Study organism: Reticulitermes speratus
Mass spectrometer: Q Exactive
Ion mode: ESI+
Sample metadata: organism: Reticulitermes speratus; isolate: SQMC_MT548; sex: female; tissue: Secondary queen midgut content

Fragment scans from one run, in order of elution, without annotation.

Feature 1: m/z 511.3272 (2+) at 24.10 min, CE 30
# m/e|Height %
87.045|13.0
89.061|100.0
91.591|26.3
102.068|13.4
124.082|10.7
131.071|9.4
133.086|86.8
149.118|10.4
155.099|11.8
177.113|32.1

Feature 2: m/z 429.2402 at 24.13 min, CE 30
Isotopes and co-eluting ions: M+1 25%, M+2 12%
# m/e|Height %
52.919|67.4
111.952|91.8
191.024|94.9
210.074|100.0

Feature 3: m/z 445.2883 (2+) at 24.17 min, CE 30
# m/e|Height %
73.029|10.5
80.055|13.2
87.045|9.8
89.061|100.0
91.594|15.1
102.069|9.2
133.086|76.8
155.099|11.4
177.113|25.5
359.029|9.2

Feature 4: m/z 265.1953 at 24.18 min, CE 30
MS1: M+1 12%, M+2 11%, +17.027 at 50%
# m/e|Height %
78.998|16.6
84.961|84.8
97.008|100.0
127.073|65.5
139.055|47.5
139.073|75.2
145.018|14.8
163.028|54.7
181.102|15.8
205.075|22.5

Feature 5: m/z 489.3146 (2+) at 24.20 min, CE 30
# m/e|Height %
73.029|12.3
87.045|17.0
89.061|100.0
91.592|12.0
102.068|9.7
107.071|9.7
133.086|85.9
149.118|7.1
177.113|32.4
221.139|10.3

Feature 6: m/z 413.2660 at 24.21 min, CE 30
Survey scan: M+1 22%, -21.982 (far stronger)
# m/e|Height %
50.927|34.9
183.824|36.6
189.016|67.7
212.098|45.6
251.004|96.5
269.015|100.0
271.851|46.7
413.269|96.4

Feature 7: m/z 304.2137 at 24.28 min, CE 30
# m/e|Height %
69.071|29.8
111.117|100.0
112.121|7.6
199.170|6.8

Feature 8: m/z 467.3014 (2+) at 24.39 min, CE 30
# m/e|Height %
73.029|10.9
80.055|13.4
87.045|12.4
89.061|100.0
91.593|10.9
102.068|12.4
124.081|10.7
133.086|79.7
149.118|8.5
177.113|32.6

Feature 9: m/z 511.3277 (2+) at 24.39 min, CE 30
# m/e|Height %
73.066|9.5
80.055|9.7
87.045|15.2
89.061|100.0
91.589|12.7
91.595|22.7
124.081|9.9
133.086|75.6
149.117|12.8
177.113|35.3

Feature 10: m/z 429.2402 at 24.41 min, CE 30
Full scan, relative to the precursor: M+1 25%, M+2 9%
# m/e|Height %
73.397|45.7
75.357|40.2
90.977|62.3
91.591|100.0
91.596|95.0
96.923|48.0
97.562|58.3
154.758|52.7
341.555|55.1

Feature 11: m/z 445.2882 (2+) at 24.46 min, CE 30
# m/e|Height %
73.029|10.2
80.055|11.5
87.045|12.7
89.061|100.0
102.068|12.9
124.081|14.9
133.086|81.1
149.118|14.5
177.113|33.0
359.030|9.5

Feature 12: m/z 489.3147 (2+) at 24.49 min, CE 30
# m/e|Height %
73.029|9.3
80.055|11.2
87.045|8.4
89.060|100.0
91.595|9.6
102.068|7.5
107.071|7.2
133.086|76.4
149.117|8.6
177.112|24.4

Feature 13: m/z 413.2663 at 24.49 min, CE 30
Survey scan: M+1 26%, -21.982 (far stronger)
# m/e|Height %
74.987|44.6
90.947|41.1
251.003|99.7
269.014|100.0
301.139|73.3
311.063|71.7
413.264|54.7

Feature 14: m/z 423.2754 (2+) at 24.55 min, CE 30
# m/e|Height %
89.061|100.0
91.591|38.2
91.596|16.2
102.068|13.8
127.112|15.7
133.087|90.8
177.112|14.4
218.897|13.3
221.139|13.9
418.482|12.9

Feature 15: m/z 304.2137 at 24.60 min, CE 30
# m/e|Height %
69.071|29.4
111.117|100.0
112.121|7.8
199.170|6.5

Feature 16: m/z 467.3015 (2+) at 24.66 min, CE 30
# m/e|Height %
73.029|10.2
87.045|17.5
89.061|100.0
91.594|8.8
102.068|12.4
124.081|8.2
133.086|68.8
149.118|11.1
177.113|26.8
221.139|6.5

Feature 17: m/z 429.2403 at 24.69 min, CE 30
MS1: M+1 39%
# m/e|Height %
77.073|64.5
90.977|94.3
270.835|100.0
313.006|74.0

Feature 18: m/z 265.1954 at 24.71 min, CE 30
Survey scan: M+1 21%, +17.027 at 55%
# m/e|Height %
84.961|68.8
87.045|16.4
97.008|100.0
127.073|56.6
139.055|36.0
139.073|71.8
145.018|17.1
163.029|56.1
181.102|16.3
205.075|18.7

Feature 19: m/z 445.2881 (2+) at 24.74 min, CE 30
# m/e|Height %
73.029|6.5
80.055|6.1
87.045|14.4
89.061|100.0
91.593|13.7
102.069|10.8
107.071|6.5
133.087|66.1
149.118|9.2
177.112|26.7

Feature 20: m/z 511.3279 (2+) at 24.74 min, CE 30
# m/e|Height %
87.045|12.2
89.061|100.0
90.064|7.0
91.590|10.5
91.595|9.7
133.086|77.8
177.113|32.8
407.549|7.6
755.176|7.7
881.326|8.0

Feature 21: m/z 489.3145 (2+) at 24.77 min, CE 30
# m/e|Height %
73.029|7.7
80.055|7.4
87.045|16.6
89.061|100.0
91.593|15.0
102.068|10.1
133.086|81.7
149.118|7.3
177.113|27.6
199.126|9.2

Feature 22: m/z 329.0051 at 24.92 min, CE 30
# m/e|Height %
90.977|5.5
98.985|100.0
159.042|11.7
174.993|10.7
184.970|20.8
227.017|5.2

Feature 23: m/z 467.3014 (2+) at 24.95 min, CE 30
# m/e|Height %
73.029|9.9
80.055|10.4
87.045|13.4
89.061|100.0
91.592|9.6
102.068|12.1
124.081|6.9
133.086|79.7
149.118|7.9
177.113|33.6

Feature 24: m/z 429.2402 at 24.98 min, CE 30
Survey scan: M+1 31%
# m/e|Height %
51.054|47.6
90.977|90.2
177.125|53.9
183.099|62.0
201.176|54.0
327.081|100.0
350.361|69.2

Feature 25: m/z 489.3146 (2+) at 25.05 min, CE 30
# m/e|Height %
73.029|11.2
80.055|15.4
87.045|13.3
89.060|100.0
91.594|16.5
102.068|13.9
124.081|10.1
133.086|81.3
149.118|8.6
177.112|29.2

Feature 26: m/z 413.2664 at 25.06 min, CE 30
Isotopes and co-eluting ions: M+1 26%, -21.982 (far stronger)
# m/e|Height %
75.033|30.2
90.977|71.1
141.018|38.2
152.927|34.5
209.060|36.5
210.001|33.6
251.004|59.8
269.015|100.0
345.408|32.0
413.265|93.2

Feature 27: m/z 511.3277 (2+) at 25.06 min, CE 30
# m/e|Height %
87.045|23.2
89.061|100.0
91.591|22.6
102.068|9.3
124.081|8.6
133.086|68.6
149.119|7.3
177.112|26.0
786.562|7.4
904.761|7.1

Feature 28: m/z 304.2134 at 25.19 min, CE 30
# m/e|Height %
69.071|27.8
111.117|100.0
112.121|7.3
199.170|7.2

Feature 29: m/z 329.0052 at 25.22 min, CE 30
# m/e|Height %
90.977|5.6
98.985|100.0
159.042|12.0
174.993|9.3
184.970|20.5

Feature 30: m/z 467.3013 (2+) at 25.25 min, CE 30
# m/e|Height %
73.029|11.8
80.055|10.3
87.045|13.4
89.061|100.0
102.068|9.1
124.081|13.5
133.086|84.4
149.118|6.9
177.113|27.9
221.139|8.2

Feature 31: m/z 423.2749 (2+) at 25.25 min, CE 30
# m/e|Height %
89.061|100.0
89.563|12.6
90.978|14.9
91.595|35.3
102.068|14.9
133.086|91.6
149.023|14.8
149.118|17.3
177.112|20.4
208.345|12.8

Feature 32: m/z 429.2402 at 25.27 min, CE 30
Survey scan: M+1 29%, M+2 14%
# m/e|Height %
51.071|67.8
90.977|100.0
95.086|80.0
137.082|82.9
198.166|85.5
226.856|78.4

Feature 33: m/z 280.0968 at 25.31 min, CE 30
# m/e|Height %
57.071|8.3
90.978|8.7
135.946|16.7
149.024|100.0
150.027|15.7
153.957|8.7
179.000|7.1
191.070|7.2
209.081|11.7
221.047|6.7

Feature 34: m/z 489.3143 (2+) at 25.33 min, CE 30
# m/e|Height %
73.029|12.3
80.055|9.5
87.045|16.2
89.061|100.0
91.593|17.8
102.068|10.8
133.086|85.1
149.118|13.8
177.113|33.4
327.251|9.7

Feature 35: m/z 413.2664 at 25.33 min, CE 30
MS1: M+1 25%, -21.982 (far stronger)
# m/e|Height %
90.977|50.8
107.943|34.8
226.966|55.3
251.003|84.2
269.013|92.5
301.141|64.2
311.063|50.5
348.317|39.5
413.267|100.0

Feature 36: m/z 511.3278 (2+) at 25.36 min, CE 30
# m/e|Height %
73.029|8.5
80.055|11.6
87.045|13.5
89.061|91.9
91.593|30.9
102.068|13.9
133.086|100.0
177.112|35.4
480.504|9.7
658.947|8.9

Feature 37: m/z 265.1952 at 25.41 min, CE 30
# m/e|Height %
84.961|67.6
97.008|100.0
102.971|13.5
127.073|56.4
139.055|33.1
139.073|56.9
145.018|15.9
149.024|13.7
163.028|42.8
205.075|14.8

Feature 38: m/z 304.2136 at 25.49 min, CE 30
# m/e|Height %
69.071|28.6
111.117|100.0
112.121|8.1
199.170|7.1

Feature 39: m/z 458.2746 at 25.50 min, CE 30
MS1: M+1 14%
# m/e|Height %
91.071|90.6
105.016|83.3
173.094|86.8
180.102|76.0
309.989|100.0

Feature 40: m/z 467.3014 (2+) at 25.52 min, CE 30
# m/e|Height %
73.029|10.9
80.055|13.4
87.045|14.4
89.061|100.0
91.593|11.3
102.068|12.3
133.086|84.3
149.118|8.3
155.099|9.5
177.113|32.0

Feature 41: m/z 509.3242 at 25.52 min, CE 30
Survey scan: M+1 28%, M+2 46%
# m/e|Height %
52.754|32.9
53.068|47.3
91.595|100.0
301.716|55.6
398.923|49.2

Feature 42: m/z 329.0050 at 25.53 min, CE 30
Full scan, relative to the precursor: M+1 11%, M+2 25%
# m/e|Height %
57.071|4.0
90.977|6.7
98.985|100.0
159.042|14.0
174.993|10.1
176.990|4.4
184.970|22.2
227.017|10.7

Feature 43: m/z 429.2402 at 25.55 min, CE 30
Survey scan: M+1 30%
# m/e|Height %
61.980|69.5
67.031|72.9
78.992|70.7
81.032|78.3
114.071|67.3
146.037|100.0
202.063|93.7
410.156|77.7

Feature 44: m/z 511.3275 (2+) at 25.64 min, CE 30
# m/e|Height %
87.045|18.5
89.061|100.0
91.592|13.7
102.068|10.1
133.086|99.4
155.099|13.0
177.113|35.1
367.931|9.4
529.949|9.1
835.482|9.7

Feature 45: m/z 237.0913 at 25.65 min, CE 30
# m/e|Height %
97.008|32.1
106.993|57.9
125.003|100.0
134.987|34.2
149.024|26.0
152.998|83.9
167.050|31.8
177.034|21.8
179.144|11.6
195.045|26.6

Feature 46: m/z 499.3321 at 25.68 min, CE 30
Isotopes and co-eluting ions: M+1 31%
# m/e|Height %
82.048|10.1
339.199|28.5
357.209|100.0
375.219|29.7
399.256|34.0
400.256|14.3
459.314|14.8

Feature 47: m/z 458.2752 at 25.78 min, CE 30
# m/e|Height %
158.968|84.1
222.932|100.0
358.003|83.2

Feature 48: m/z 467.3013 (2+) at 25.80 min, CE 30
# m/e|Height %
73.029|8.2
87.045|13.7
89.061|100.0
91.593|12.4
102.068|8.6
124.081|8.6
133.086|84.4
149.118|11.1
155.099|10.9
177.112|23.1

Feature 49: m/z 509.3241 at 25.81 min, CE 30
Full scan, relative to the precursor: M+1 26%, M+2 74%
# m/e|Height %
54.709|43.1
67.429|34.9
67.949|45.7
85.250|36.6
91.592|100.0
107.338|40.4
140.901|43.2
250.401|49.9

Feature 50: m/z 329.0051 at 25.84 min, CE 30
# m/e|Height %
98.985|100.0
159.042|10.2
174.993|10.4
176.990|5.2
184.970|19.7
227.016|8.9

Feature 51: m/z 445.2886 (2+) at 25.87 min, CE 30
# m/e|Height %
73.029|14.3
80.055|10.5
87.045|12.7
89.061|100.0
91.594|18.6
102.068|14.0
124.081|10.6
133.086|86.2
149.118|13.5
177.113|30.9

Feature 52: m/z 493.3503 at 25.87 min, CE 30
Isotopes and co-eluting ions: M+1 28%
# m/e|Height %
57.071|100.0
99.117|38.0
132.044|48.5
137.139|30.9
327.254|93.7

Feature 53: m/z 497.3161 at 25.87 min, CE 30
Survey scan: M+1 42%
# m/e|Height %
166.893|7.8
391.260|12.0
392.260|11.3
409.274|25.8
410.272|100.0
411.276|40.3
438.270|13.5
451.307|9.6
452.320|23.4
453.321|11.1

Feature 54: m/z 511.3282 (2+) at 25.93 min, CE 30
# m/e|Height %
87.045|14.5
89.061|100.0
91.590|15.6
91.596|13.1
124.082|15.6
133.087|69.6
177.113|28.3
221.139|15.4
409.265|17.6
410.271|19.4

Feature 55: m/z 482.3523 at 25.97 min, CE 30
# m/e|Height %
89.060|12.1
376.288|34.6
394.300|100.0
395.303|20.0
422.295|67.6
423.296|12.7
436.347|17.6
441.303|38.9
442.301|14.9
454.357|12.1

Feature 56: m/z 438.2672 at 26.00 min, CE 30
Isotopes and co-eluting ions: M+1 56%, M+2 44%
# m/e|Height %
121.888|86.5
133.086|80.7
247.219|86.9
404.418|85.8
410.271|100.0

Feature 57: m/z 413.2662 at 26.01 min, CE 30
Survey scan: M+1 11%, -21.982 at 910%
# m/e|Height %
162.894|36.4
186.938|38.3
190.060|36.3
251.004|88.0
269.014|100.0
301.140|69.9
311.062|66.9
413.268|95.6

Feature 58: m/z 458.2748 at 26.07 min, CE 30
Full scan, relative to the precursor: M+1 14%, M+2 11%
# m/e|Height %
54.052|72.0
442.456|100.0

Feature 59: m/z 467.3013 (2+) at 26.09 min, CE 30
# m/e|Height %
73.029|11.0
80.055|8.1
87.045|14.2
89.061|100.0
102.068|9.7
124.081|7.8
133.086|78.7
149.118|8.1
155.100|7.8
177.112|31.4

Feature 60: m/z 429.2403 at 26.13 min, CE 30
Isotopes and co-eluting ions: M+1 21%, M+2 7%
# m/e|Height %
129.015|100.0
177.180|94.4
190.813|93.2
354.247|86.7

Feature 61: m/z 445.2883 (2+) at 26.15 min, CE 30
# m/e|Height %
80.055|8.3
87.045|15.6
89.061|100.0
91.591|13.2
102.068|10.2
124.081|11.3
133.086|79.4
149.117|13.5
177.112|35.2
359.030|15.8

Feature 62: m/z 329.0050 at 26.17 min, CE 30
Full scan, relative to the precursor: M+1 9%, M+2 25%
# m/e|Height %
98.985|100.0
159.042|13.2
174.993|7.8
176.990|6.7
184.970|24.8
227.017|8.6

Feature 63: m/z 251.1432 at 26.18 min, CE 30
# m/e|Height %
57.071|12.4
59.050|74.1
78.998|9.5
97.008|34.3
101.060|10.4
101.097|22.0
106.993|51.0
125.003|100.0
167.052|32.7
209.102|19.9

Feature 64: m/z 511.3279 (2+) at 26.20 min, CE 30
# m/e|Height %
73.029|18.1
80.055|10.7
87.045|15.3
89.061|100.0
91.592|36.8
133.086|91.2
149.118|12.5
155.100|14.9
177.113|35.9
221.139|10.9

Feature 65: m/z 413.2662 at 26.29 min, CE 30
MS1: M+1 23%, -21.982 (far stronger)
# m/e|Height %
79.974|32.0
90.977|56.0
251.003|71.1
269.014|100.0
413.270|61.4

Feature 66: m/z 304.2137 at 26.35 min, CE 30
# m/e|Height %
69.071|28.0
111.117|100.0
112.121|7.0
199.170|6.6

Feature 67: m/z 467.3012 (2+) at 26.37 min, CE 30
# m/e|Height %
73.029|10.2
80.055|9.4
87.045|13.5
89.061|100.0
91.593|11.5
102.068|8.4
124.081|10.5
133.086|84.4
155.099|7.8
177.113|27.2

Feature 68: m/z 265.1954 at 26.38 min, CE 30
# m/e|Height %
78.998|15.5
84.961|86.7
97.008|100.0
127.073|56.3
139.055|42.1
139.073|70.1
145.018|16.4
163.028|57.1
181.102|16.8
205.074|23.1

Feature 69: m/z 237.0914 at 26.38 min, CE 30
# m/e|Height %
97.008|34.2
106.993|51.5
111.985|11.3
125.003|100.0
134.987|40.4
149.024|25.3
152.998|77.1
167.050|34.5
177.035|26.6
195.045|25.4

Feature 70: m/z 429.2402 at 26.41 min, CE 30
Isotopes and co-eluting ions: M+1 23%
# m/e|Height %
58.728|26.1
73.832|28.0
91.595|100.0
110.100|37.9
123.296|31.6
167.539|34.8
284.342|45.0
295.544|38.2
327.075|51.0
374.611|35.3

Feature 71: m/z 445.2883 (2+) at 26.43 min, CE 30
# m/e|Height %
73.029|9.6
80.055|9.7
87.045|14.0
89.061|100.0
91.590|9.6
102.068|9.0
133.086|81.6
134.090|8.2
149.118|12.6
177.113|36.9

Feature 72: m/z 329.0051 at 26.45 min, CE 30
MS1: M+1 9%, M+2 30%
# m/e|Height %
90.977|4.3
98.985|100.0
159.042|11.6
174.992|11.6
184.970|23.4
227.017|9.4

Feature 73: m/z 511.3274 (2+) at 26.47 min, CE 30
# m/e|Height %
73.029|9.5
80.055|10.3
87.045|18.0
89.060|100.0
91.593|34.8
102.069|12.3
133.086|88.7
149.118|9.1
177.112|35.5
919.127|9.1

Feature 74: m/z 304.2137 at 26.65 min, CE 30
# m/e|Height %
69.071|28.5
111.117|100.0
112.121|7.7
199.170|6.8

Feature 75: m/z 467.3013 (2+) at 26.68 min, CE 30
# m/e|Height %
73.029|11.1
80.056|14.6
87.045|11.6
89.061|100.0
91.592|14.2
102.068|12.2
124.081|9.5
133.086|88.0
155.099|9.0
177.113|32.5

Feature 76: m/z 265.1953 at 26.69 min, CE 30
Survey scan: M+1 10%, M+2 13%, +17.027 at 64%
# m/e|Height %
84.961|78.1
87.045|13.5
97.008|100.0
102.971|14.5
127.073|56.2
139.055|30.1
139.073|57.4
145.017|19.2
163.028|59.6
205.075|24.8

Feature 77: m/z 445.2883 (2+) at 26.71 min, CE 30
# m/e|Height %
73.029|11.9
80.055|8.6
87.045|11.4
89.061|100.0
91.594|13.6
102.068|13.0
133.086|76.9
149.118|7.7
177.113|23.6
359.029|9.6

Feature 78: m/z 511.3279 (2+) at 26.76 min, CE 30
# m/e|Height %
80.055|9.4
87.045|19.2
89.061|100.0
91.593|33.9
102.068|11.8
133.086|85.1
149.118|12.9
177.113|21.4
202.159|9.4
250.992|8.3

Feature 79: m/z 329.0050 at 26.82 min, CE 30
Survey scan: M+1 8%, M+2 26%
# m/e|Height %
90.977|4.2
98.985|100.0
159.042|11.0
174.993|10.1
184.969|24.8
227.017|12.7

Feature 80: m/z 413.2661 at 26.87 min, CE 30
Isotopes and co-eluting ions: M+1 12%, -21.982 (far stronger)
# m/e|Height %
81.957|26.9
93.031|30.1
113.097|32.0
167.160|34.1
251.004|78.1
269.015|99.5
311.061|40.5
321.076|34.6
396.421|100.0
413.267|82.4

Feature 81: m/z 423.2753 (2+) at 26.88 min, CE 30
# m/e|Height %
87.044|13.0
89.060|100.0
91.594|41.4
117.861|12.0
133.087|93.1
149.024|17.3
149.118|21.5
177.113|29.3
224.512|12.8
527.587|13.7

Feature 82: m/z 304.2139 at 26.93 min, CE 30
# m/e|Height %
69.071|28.3
111.117|100.0
112.121|7.7
199.170|6.9

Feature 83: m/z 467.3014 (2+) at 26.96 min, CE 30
# m/e|Height %
73.029|8.4
80.055|8.7
87.045|12.4
89.061|100.0
102.068|13.0
107.071|6.7
124.081|7.8
133.086|79.7
149.118|7.2
177.113|26.8

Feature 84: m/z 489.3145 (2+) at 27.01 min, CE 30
# m/e|Height %
80.055|7.5
87.045|13.7
89.060|100.0
91.593|6.7
124.081|11.9
133.086|85.5
134.089|7.1
177.113|24.8
327.253|31.0
328.257|9.0

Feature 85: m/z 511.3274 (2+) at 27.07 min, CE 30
# m/e|Height %
80.055|8.8
87.045|12.2
89.061|100.0
91.590|26.8
91.596|26.6
133.086|89.6
146.094|10.8
149.118|10.2
177.112|31.8
465.250|8.4

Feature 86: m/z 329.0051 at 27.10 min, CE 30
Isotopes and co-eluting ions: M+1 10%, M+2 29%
# m/e|Height %
90.977|4.2
98.985|100.0
159.042|13.3
174.992|4.6
184.970|20.6
227.017|8.8

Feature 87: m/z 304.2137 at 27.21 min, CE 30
# m/e|Height %
69.071|29.0
111.117|100.0
112.121|7.9
199.169|6.2

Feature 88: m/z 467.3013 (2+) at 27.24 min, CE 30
# m/e|Height %
73.029|10.0
87.045|18.1
89.061|100.0
91.591|10.6
102.068|11.0
133.086|91.3
134.090|6.2
149.118|9.4
155.098|6.5
177.113|34.9

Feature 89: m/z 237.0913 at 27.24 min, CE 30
# m/e|Height %
97.008|30.3
106.993|51.7
125.003|100.0
134.987|34.7
149.024|28.5
152.998|75.0
167.049|26.4
177.034|20.4
179.144|13.8
195.045|18.9

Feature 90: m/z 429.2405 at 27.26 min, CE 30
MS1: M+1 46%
# m/e|Height %
50.048|39.4
77.908|44.1
90.977|100.0
127.926|47.3
250.191|46.7
327.076|59.3
390.686|68.2

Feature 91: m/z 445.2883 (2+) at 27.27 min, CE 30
# m/e|Height %
73.029|7.8
80.055|11.1
87.045|11.4
89.061|100.0
91.593|10.8
102.068|10.5
133.086|75.6
155.100|9.2
177.113|23.5
221.139|8.2

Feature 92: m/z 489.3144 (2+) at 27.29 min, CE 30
# m/e|Height %
80.055|9.1
87.045|12.9
89.061|100.0
91.594|17.5
102.068|9.6
133.086|91.9
155.099|10.6
177.112|32.3
327.253|36.7
328.257|16.8

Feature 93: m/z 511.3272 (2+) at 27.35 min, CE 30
# m/e|Height %
87.045|22.3
89.061|100.0
91.591|24.3
102.068|13.0
133.086|86.1
155.099|17.7
177.112|43.9
199.127|10.3
221.138|9.3
784.992|9.5

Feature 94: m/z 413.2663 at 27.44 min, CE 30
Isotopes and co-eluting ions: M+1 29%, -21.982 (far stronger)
# m/e|Height %
57.986|32.4
141.893|31.0
251.003|55.6
251.046|39.3
269.014|100.0
311.062|49.5

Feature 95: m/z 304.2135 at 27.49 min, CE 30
# m/e|Height %
69.071|28.5
111.117|100.0
112.121|7.0
199.170|6.4

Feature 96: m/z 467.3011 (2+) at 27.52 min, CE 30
# m/e|Height %
73.029|8.2
80.055|11.1
87.045|13.9
89.061|100.0
91.595|10.2
102.068|10.8
124.081|7.7
133.086|83.6
149.118|12.5
177.112|25.7

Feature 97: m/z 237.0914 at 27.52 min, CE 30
# m/e|Height %
97.008|37.1
106.993|59.7
125.003|100.0
134.987|36.4
149.024|31.4
152.998|83.0
167.050|27.8
177.034|22.1
179.143|13.0
195.044|15.0

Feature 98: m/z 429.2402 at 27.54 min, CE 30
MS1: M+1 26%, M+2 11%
# m/e|Height %
90.978|98.8
169.108|84.3
179.123|81.5
327.078|100.0
403.251|81.2

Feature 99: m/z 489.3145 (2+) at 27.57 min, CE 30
# m/e|Height %
73.029|8.3
80.055|11.8
87.045|12.3
89.061|100.0
124.081|10.9
133.086|80.1
149.118|11.5
177.112|27.3
327.254|19.8
328.256|10.9

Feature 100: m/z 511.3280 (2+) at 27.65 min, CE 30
# m/e|Height %
73.030|9.1
87.044|19.8
89.060|100.0
91.589|11.9
91.595|24.9
102.068|7.6
133.086|68.5
177.113|23.6
199.124|8.6
514.789|7.7

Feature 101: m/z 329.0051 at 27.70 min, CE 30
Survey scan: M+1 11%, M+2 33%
# m/e|Height %
90.977|4.5
98.985|100.0
159.043|13.1
174.993|8.6
184.970|23.1
227.016|8.0

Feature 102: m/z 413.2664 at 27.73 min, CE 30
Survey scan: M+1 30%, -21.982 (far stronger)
# m/e|Height %
74.030|28.6
90.978|41.2
118.838|29.3
161.091|34.6
224.833|35.7
251.004|78.8
269.014|94.7
311.061|100.0
337.315|39.7
407.967|43.9

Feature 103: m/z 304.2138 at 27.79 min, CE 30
# m/e|Height %
69.071|27.7
111.117|100.0
112.121|7.6
199.170|7.1

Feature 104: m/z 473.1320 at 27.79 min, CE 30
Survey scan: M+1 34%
# m/e|Height %
57.003|47.0
315.081|71.9
373.984|70.7
461.117|76.2
473.137|100.0

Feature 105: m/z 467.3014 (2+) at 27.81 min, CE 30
# m/e|Height %
73.029|9.2
80.055|11.4
87.045|11.2
89.061|100.0
102.068|9.0
124.081|12.5
133.086|84.9
149.118|9.9
155.100|12.1
177.113|28.6

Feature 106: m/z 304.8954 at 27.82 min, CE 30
# m/e|Height %
69.071|29.5
111.117|100.0
112.121|11.8
199.170|6.8

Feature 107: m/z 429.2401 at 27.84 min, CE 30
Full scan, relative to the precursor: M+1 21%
# m/e|Height %
64.920|63.8
82.951|67.9
90.977|100.0
95.102|81.1
119.879|67.6
150.101|75.6
427.064|86.4

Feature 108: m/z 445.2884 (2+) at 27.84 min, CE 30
# m/e|Height %
73.029|10.6
80.055|15.5
87.045|18.1
89.061|100.0
102.068|13.4
133.086|93.8
149.117|13.1
155.099|8.8
177.112|28.9
359.029|8.8

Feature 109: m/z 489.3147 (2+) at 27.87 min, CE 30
# m/e|Height %
87.045|16.6
89.061|100.0
91.593|18.7
102.068|9.0
124.081|8.4
131.071|8.7
133.086|84.5
177.112|33.7
327.253|18.6
328.257|10.7

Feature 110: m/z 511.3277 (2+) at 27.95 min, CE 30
# m/e|Height %
73.029|11.0
83.419|8.2
87.045|12.5
89.061|100.0
91.595|32.4
102.068|16.1
133.086|89.5
149.118|12.1
177.112|35.4
785.827|10.2

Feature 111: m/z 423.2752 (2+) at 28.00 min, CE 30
# m/e|Height %
79.711|11.1
89.060|100.0
91.590|23.3
91.596|18.7
133.086|75.7
149.118|12.4
155.100|14.3
177.113|28.5
179.339|11.6
815.493|12.0

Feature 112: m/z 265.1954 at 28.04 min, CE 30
# m/e|Height %
84.960|91.4
97.008|100.0
102.971|14.0
127.073|53.8
139.055|32.3
139.073|66.9
145.018|20.8
163.028|56.0
181.102|15.6
205.075|23.2

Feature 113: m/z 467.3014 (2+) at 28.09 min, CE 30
# m/e|Height %
80.055|10.0
87.045|17.0
89.061|100.0
91.595|8.5
102.068|9.5
124.081|8.2
133.086|81.5
149.117|15.2
177.112|29.6
221.139|9.1

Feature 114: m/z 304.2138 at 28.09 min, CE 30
# m/e|Height %
69.071|29.2
111.117|100.0
112.121|7.6
199.169|6.5

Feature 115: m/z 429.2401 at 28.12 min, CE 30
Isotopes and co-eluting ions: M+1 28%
# m/e|Height %
66.153|23.7
74.520|23.7
74.853|29.0
80.691|26.0
90.977|41.4
91.594|100.0
144.259|34.9
202.687|32.8
347.486|28.4
416.314|28.3

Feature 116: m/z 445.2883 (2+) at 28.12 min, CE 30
# m/e|Height %
69.070|9.5
73.029|8.8
87.045|16.2
89.061|100.0
102.068|17.2
124.081|10.1
133.086|87.3
149.117|10.2
177.112|32.3
199.126|10.8

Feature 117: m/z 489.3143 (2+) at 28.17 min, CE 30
# m/e|Height %
73.029|11.2
80.055|9.5
87.045|13.8
89.061|100.0
91.595|10.2
102.068|9.1
124.081|10.7
133.086|84.4
177.112|31.5
327.253|17.6

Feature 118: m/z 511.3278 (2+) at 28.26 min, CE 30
# m/e|Height %
73.029|8.2
87.045|15.1
89.061|100.0
91.591|16.8
102.068|8.8
133.086|90.0
177.113|32.7
205.367|8.4
334.805|8.4
381.407|8.9
